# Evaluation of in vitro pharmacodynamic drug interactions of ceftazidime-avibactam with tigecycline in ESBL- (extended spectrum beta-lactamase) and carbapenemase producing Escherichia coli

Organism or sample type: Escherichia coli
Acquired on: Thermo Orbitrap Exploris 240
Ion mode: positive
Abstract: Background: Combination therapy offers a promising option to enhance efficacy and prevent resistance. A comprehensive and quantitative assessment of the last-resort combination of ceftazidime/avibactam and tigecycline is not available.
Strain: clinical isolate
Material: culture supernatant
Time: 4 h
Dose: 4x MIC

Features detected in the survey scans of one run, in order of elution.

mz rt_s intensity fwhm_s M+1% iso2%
495.2558 575 7.5e5 15 24 -
642.3083 575 7.4e5 8 28 -
315.1773 575 6.3e5 8 - -
244.1290 576 3.8e6 9 11 -
736.3613 576 2.4e6 15 35 -
373.2555 576 2.1e6 13 18 -
180.0865 576 1.9e6 6 6 -
362.1919 576 1.1e6 10 17 -
506.2968 576 1.0e6 20 41 -
652.2928 576 5.8e5 7 32 -
303.1296 577 6.0e5 9 15 -
721.3140 577 5.0e5 12 - -
354.0785 578 5.4e5 6 - -
166.0861 579 6.2e6 6 - -
265.0851 579 1.1e6 7 - -
543.2767 579 6.8e5 12 - -
104.0527 579 6.1e5 4 - -
253.0930 579 5.8e5 9 - -
387.1872 579 5.2e5 8 - -
150.0582 580 3.7e6 6 - -
350.1378 580 5.1e5 6 - -
488.2346 581 8.8e5 7 20 -
227.1389 581 6.1e5 24 19 -
193.6329 581 5.1e5 6 - -
355.1973 582 2.3e6 10 17 -
239.1025 582 2.1e6 7 13 -
289.1504 582 8.6e5 11 - -
416.2137 582 8.5e5 11 - -
656.3239 582 8.3e5 9 - -
86.0963 583 6.5e6 7 - -
76.0391 583 2.6e6 3 - -
318.1657 583 2.2e6 17 16 -
244.1654 583 1.8e6 14 15 -
205.1181 583 7.7e5 13 - -
575.3027 583 7.6e5 6 - -
501.3139 583 7.2e5 10 42 -
272.1715 583 5.4e5 7 - -
340.1870 584 1.8e6 8 14 -
259.1419 584 1.1e6 7 - -
241.1181 584 1.1e6 7 12 -
203.1138 585 1.8e6 8 - -
267.1086 585 1.2e6 7 - -
155.0926 585 5.1e5 8 - -
553.8007 586 2.1e6 8 16 -
328.1977 586 1.9e6 8 18 -
331.1723 586 1.7e6 6 14 -
206.1022 586 9.7e5 9 - -
301.1504 586 8.8e5 9 - -
258.1353 586 8.4e5 6 - -
430.1930 586 8.0e5 8 - -
560.3032 586 6.5e5 6 - -
683.3345 586 5.8e5 7 - -
605.3137 586 5.5e5 5 - -
287.1712 587 4.3e6 11 16 -
357.1879 587 2.2e6 6 23 -
117.0738 587 2.0e6 54 - -
192.0865 587 5.6e5 26 - -
630.3089 587 5.3e5 6 - -
243.1450 588 8.0e5 15 - -
311.1348 588 7.9e5 7 - -
427.1820 588 7.8e5 7 - -
70.0650 589 5.5e6 6 - -
288.2028 589 3.5e6 9 18 -
511.2506 589 3.2e6 34 28 -
246.1448 589 2.1e6 10 13 -
536.3188 589 1.4e6 8 18 -
303.1661 589 1.4e6 8 18 -
598.3189 589 9.0e5 10 28 -
457.2402 589 5.9e5 6 - -
203.1026 590 2.0e6 9 - -
304.1501 590 1.2e6 8 15 -
298.1871 591 2.2e6 12 - -
217.1545 591 6.9e5 106 - -
617.3610 591 6.6e5 10 40 -
129.0657 591 5.8e5 8 - -
120.0654 592 5.4e6 7 - -
76.0392 592 4.2e6 4 - -
150.0582 592 4.0e6 6 - -
465.2010 592 2.3e6 9 22 -
616.2929 592 1.5e6 8 30 -
166.0861 593 6.5e6 31 - -
161.0919 593 3.1e6 6 - -
120.0807 593 2.0e6 33 - -
459.2447 593 6.0e5 6 - -
486.2557 593 5.1e5 11 - -
84.0806 593 5.1e5 15 - -
265.0852 594 3.5e6 8 9 5
626.3133 594 1.3e6 14 29 -
261.1444 594 1.0e6 11 17 14
274.1397 594 9.7e5 10 17 -
275.1236 594 8.1e5 9 - -
473.1876 594 8.1e5 11 - -
410.1920 594 7.4e5 8 26 -
186.6250 594 5.5e5 6 - -
201.1233 594 5.1e5 9 - -
70.0650 595 4.7e6 8 - -
233.1131 595 3.5e6 10 10 -
376.1712 595 2.6e6 8 17 -
287.1479 595 1.8e6 6 - -
274.1760 595 1.5e6 12 17 -
370.1583 595 1.2e6 6 14 -
175.1076 595 1.0e6 12 - -
269.1506 595 7.7e5 16 - -
287.1348 595 5.2e5 9 - -
186.6253 596 8.2e5 6 - -
390.1868 597 2.5e6 9 18 -
468.2085 597 1.9e6 7 22 -
483.2558 597 1.8e6 11 26 -
437.2503 597 1.1e6 8 22 -
122.0833 597 7.9e5 9 - -
408.1763 598 1.9e6 8 19 -
274.1871 598 8.8e5 10 - -
488.3076 598 6.7e5 9 28 -
423.2599 599 5.3e6 13 21 4
186.1236 599 3.3e6 11 - -
269.1514 599 1.0e6 12 - -
271.1677 599 8.3e5 9 - -
533.2325 599 5.8e5 26 - -
170.0923 600 1.5e6 12 11 -
260.1968 600 8.2e5 20 18 -
150.0582 601 3.5e6 3 - -
284.1714 601 1.2e6 8 14 17
72.0794 602 8.5e5 9 - -
258.1561 602 8.0e5 8 - -
72.0807 603 5.6e6 35 - -
493.2500 603 3.6e6 6 21 5
269.1106 603 2.5e6 8 - -
248.1258 603 1.1e6 8 - -
580.2818 603 1.0e6 6 28 76
229.1181 603 8.3e5 10 - -
285.0843 603 6.0e5 8 - -
148.0603 604 2.5e6 9 7 -
446.2970 604 2.2e6 10 - -
515.2321 604 5.8e5 7 - -
334.1607 605 3.4e6 7 14 -
537.2188 605 9.5e5 6 23 -
473.2240 605 5.6e5 9 - -
269.1132 606 2.4e6 6 12 -
190.1185 606 1.9e6 7 11 -
475.2396 606 1.9e6 17 22 5
624.2978 606 5.0e5 18 39 -
291.0974 607 4.9e6 7 17 -
313.0794 607 7.6e5 7 - -
244.1656 607 6.4e5 9 - -
458.2970 607 5.7e5 11 31 -
150.0582 608 4.1e6 17 - -
90.0548 608 3.6e6 24 - -
414.2094 608 8.4e5 9 25 -
304.1501 608 5.6e5 9 - -
751.3723 609 1.1e6 8 43 -
388.1351 609 6.6e5 6 21 -
260.1240 609 5.4e5 9 - -
179.1284 610 1.5e6 9 17 -
398.1689 610 5.0e5 8 - -
191.1026 611 2.1e6 9 8 -
587.2599 611 1.5e6 8 24 -
106.0498 611 1.1e6 9 - -
410.1556 611 7.5e5 6 - -
110.0569 611 6.0e5 7 - -
358.2465 611 5.5e5 8 - -
457.2402 612 1.7e6 9 19 -
269.1681 612 1.3e6 8 - -
561.7982 612 8.6e5 9 62 -
216.0866 612 5.8e5 8 - -
270.1810 613 3.5e6 11 14 -
345.2494 613 1.7e6 8 18 -
291.1425 613 1.5e6 15 20 -
590.2536 613 5.9e5 9 27 -
568.2721 614 3.2e6 15 30 9
346.0545 614 9.1e5 6 - -
112.0868 614 6.0e5 20 - -
450.1868 614 5.6e5 6 - -
118.0861 615 4.9e6 9 - -
390.1869 616 1.9e6 6 19 -
245.1033 616 7.5e5 9 - -
110.0712 616 5.4e5 10 - -
331.1610 617 5.9e5 11 22 -
272.1351 618 3.5e6 7 12 -
555.2291 618 1.1e6 6 22 -
537.2662 618 8.5e5 6 18 -
568.2602 618 8.0e5 6 - -
251.1501 619 3.1e6 45 - -
270.1578 619 2.5e6 15 - -
156.0767 619 2.5e6 15 - -
167.0895 619 8.5e5 107 - -
412.1841 619 8.0e5 8 - -
228.4167 619 5.3e5 6 - -
502.2504 620 3.2e6 6 24 -
246.1101 620 1.7e6 7 - -
489.2188 620 1.7e6 6 29 -
516.3135 620 1.5e6 9 27 -
403.2186 620 6.6e5 9 24 -
399.2067 621 6.5e6 14 - -
578.2661 621 2.0e6 7 28 -
515.2820 621 1.4e6 7 19 -
70.0638 621 1.3e6 8 - -
267.0950 621 1.2e6 8 - -
591.2978 621 1.1e6 6 30 -
755.3556 621 9.8e5 10 46 17
148.0603 621 5.8e5 8 - -
